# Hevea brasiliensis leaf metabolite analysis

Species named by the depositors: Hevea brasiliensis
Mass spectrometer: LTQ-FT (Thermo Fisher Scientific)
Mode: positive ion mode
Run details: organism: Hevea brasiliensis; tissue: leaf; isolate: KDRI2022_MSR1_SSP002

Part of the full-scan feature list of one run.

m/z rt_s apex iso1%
393.075 1524 1.1e4 -
450.071 1524 8.9e3 -
843.455 1524 8.7e3 -
979.373 1524 8.3e3 77
246.053 1524 7.7e3 -
249.206 1524 7.5e3 -
779.275 1524 6.7e3 -
400.218 1524 6.4e3 -
439.157 1525 2.9e4 -
809.249 1525 1.1e4 -
304.634 1525 8.3e3 -
804.293 1525 6.5e3 -
266.233 1525 5.9e3 -
434.202 1527 3.2e4 24
271.188 1527 1.6e4 20
501.128 1527 7.8e3 -
415.061 1527 7.3e3 -
353.087 1527 7.1e3 -
439.154 1527 6.5e3 -
434.190 1527 5.5e3 -
464.213 1528 2.6e4 -
469.153 1528 1.1e4 -
389.127 1528 7.5e3 -
575.174 1530 7.4e3 -
767.274 1533 1.6e4 -
561.187 1533 1.5e4 -
765.222 1533 1.1e4 -
556.231 1533 9.4e3 -
280.597 1533 6.4e3 -
309.597 1533 6.2e3 -
570.218 1533 6.0e3 -
996.485 1533 5.9e3 -
475.154 1533 5.7e3 -
457.102 1534 1.7e4 -
311.995 1534 1.6e4 -
395.121 1534 9.5e3 -
1123.648 1534 9.3e3 -
390.166 1534 8.2e3 -
249.206 1534 7.2e3 -
395.127 1534 7.1e3 -
